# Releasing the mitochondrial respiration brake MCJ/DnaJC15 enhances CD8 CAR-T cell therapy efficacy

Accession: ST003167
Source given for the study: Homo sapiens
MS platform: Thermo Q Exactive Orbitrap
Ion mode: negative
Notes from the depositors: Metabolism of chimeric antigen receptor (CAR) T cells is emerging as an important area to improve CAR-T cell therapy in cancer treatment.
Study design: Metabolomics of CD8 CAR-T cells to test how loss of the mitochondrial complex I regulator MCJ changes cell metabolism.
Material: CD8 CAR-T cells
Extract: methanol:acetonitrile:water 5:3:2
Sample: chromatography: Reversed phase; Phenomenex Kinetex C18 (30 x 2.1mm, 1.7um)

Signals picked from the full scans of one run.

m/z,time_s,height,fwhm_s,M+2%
341.174,39,2.6e3,6,-
224.027,39,4.1e3,4,-
748.482,40,3.5e3,7,-
203.022,40,1.7e3,4,-
128.070,40,1.6e3,5,-
171.065,40,1.5e3,4,-
747.479,40,4.5e3,15,-
163.060,40,3.0e3,12,-
139.050,40,2.3e3,6,-
157.011,40,2.3e3,7,-
109.028,40,1.7e3,6,-
134.888,41,3.5e3,5,-
223.827,41,3.0e3,14,-
930.768,41,2.7e3,10,-
186.886,41,2.2e3,7,-
129.037,41,1.7e3,6,-
138.895,41,1.7e3,5,-
314.729,41,1.7e3,5,-
425.185,41,2.7e3,4,-
246.805,41,2.2e3,11,-
493.129,41,1.9e3,5,-
168.831,42,3.5e3,16,-
174.886,42,2.3e3,5,-
238.912,42,1.8e3,4,-
491.133,42,1.8e3,4,-
185.968,42,1.8e3,5,-
449.294,42,4.0e3,15,-
269.838,42,4.0e3,5,-
210.842,42,3.2e3,17,-
270.798,42,3.2e3,16,-
421.281,42,2.7e3,4,-
89.042,42,2.4e3,13,-
193.857,42,1.9e3,7,-
147.019,42,1.9e3,12,-
178.873,42,1.5e3,3,-
102.018,43,1.8e3,3,-
97.039,43,1.5e3,5,-
143.867,43,2.2e3,7,-
687.579,43,2.0e3,4,-
178.071,43,1.8e3,3,-
617.482,44,4.4e3,5,-
474.387,44,3.7e3,8,-
520.393,44,3.5e3,7,-
89.028,44,3.2e3,6,-
204.030,44,2.9e3,20,-
196.811,44,2.9e3,18,-
244.807,44,2.8e3,7,-
271.835,44,2.8e3,24,-
213.149,44,2.7e3,5,-
330.291,44,2.6e3,6,-
139.039,44,2.3e3,9,-
373.010,44,2.1e3,4,-
96.968,44,2.0e3,3,-
236.105,44,1.9e3,3,-
156.944,44,1.8e3,7,-
481.302,44,2.7e3,11,-
155.962,44,2.5e3,10,-
533.352,44,2.3e3,11,-
158.081,44,2.0e3,13,-
114.930,45,4.7e3,3,-
151.060,45,4.5e3,13,-
144.065,45,2.2e3,12,-
216.098,45,2.1e3,6,-
221.154,45,1.8e3,8,-
111.030,45,1.8e3,6,-
147.044,46,3.2e3,14,-
468.288,46,3.1e3,10,-
145.061,46,2.9e3,17,-
443.242,46,4.3e3,10,-
134.888,46,3.7e3,9,-
185.968,46,2.4e3,8,-
823.646,46,2.2e3,15,-
187.884,46,2.2e3,14,-
723.477,46,2.2e3,3,-
510.364,47,2.8e3,9,-
153.029,47,2.1e3,24,-
116.937,47,2.0e3,5,-
239.128,47,1.7e3,6,-
92.024,47,1.4e3,5,-
376.296,47,2.8e3,14,-
112.046,47,2.6e3,3,-
157.011,47,1.8e3,5,-
178.071,47,1.8e3,6,-
224.077,47,1.7e3,7,-
85.064,47,1.6e3,4,-
375.248,47,1.5e3,6,-
421.281,47,1.4e3,5,-
145.031,48,2.4e3,15,-
186.886,48,2.0e3,9,-
141.054,48,1.9e3,7,-
177.844,48,1.9e3,3,-
310.882,48,1.8e3,4,-
248.837,48,1.3e3,5,-
473.219,49,3.1e3,10,-
156.944,49,2.7e3,8,-
208.844,49,2.2e3,8,-
142.928,49,1.8e3,8,-
154.880,49,1.5e3,4,-
235.841,49,2.1e3,5,-
133.049,49,2.1e3,14,-
180.066,49,2.0e3,13,-
97.039,49,1.9e3,8,-
265.148,49,1.9e3,6,-
89.000,49,1.4e3,4,-
128.070,50,2.4e3,13,-
174.886,50,2.1e3,9,-
94.979,50,1.8e3,9,-
429.213,50,3.4e3,17,-
265.769,50,1.6e3,7,-
238.968,50,1.6e3,3,-
190.899,51,3.8e3,19,-
145.031,51,2.4e3,4,-
231.869,51,2.3e3,5,-
238.877,51,1.8e3,10,-
181.837,51,1.4e3,6,-
247.843,52,2.4e3,22,-
143.943,52,2.4e3,10,-
113.034,52,2.2e3,6,-
124.898,52,2.2e3,4,-
147.911,52,1.7e3,4,-
144.964,52,4.7e3,23,-
164.835,52,3.8e3,3,-
153.991,52,3.7e3,18,-
266.905,52,2.2e3,3,-
245.845,52,2.2e3,10,-
146.921,52,1.8e3,3,-
494.123,53,2.8e3,7,-
259.936,53,2.5e3,7,-
246.804,53,2.4e3,10,-
116.938,53,2.0e3,8,-
193.857,53,1.8e3,7,-
311.024,53,1.5e3,5,-
169.876,54,2.9e3,6,-
497.172,54,2.4e3,7,-
89.028,54,2.3e3,5,-
242.176,54,1.8e3,5,-
233.861,54,1.6e3,6,-
154.989,54,2.2e3,4,-
236.105,54,1.6e3,6,-
126.018,54,1.5e3,5,-
267.065,55,2.0e3,5,-
320.873,55,1.5e3,6,-
139.014,55,1.8e3,5,-
192.958,55,1.2e3,4,-
831.675,56,4.0e3,7,-
930.769,56,3.6e3,5,-
223.929,56,2.4e3,7,-
135.970,56,1.2e3,4,-
224.803,56,2.3e3,4,-
821.647,57,4.0e3,5,-
747.478,57,3.1e3,4,-
687.577,57,2.1e3,8,-
311.883,57,1.9e3,6,-
219.855,57,1.3e3,4,-
788.672,57,2.8e3,7,-
723.478,57,2.5e3,5,-
212.979,57,1.2e3,4,-
929.767,58,4.3e3,5,-
533.352,58,2.3e3,9,-
191.859,58,2.2e3,5,-
593.373,58,2.2e3,4,-
224.077,58,1.6e3,6,-
257.939,59,4.7e3,28,-
226.910,59,2.3e3,6,-
138.055,59,1.2e3,3,-
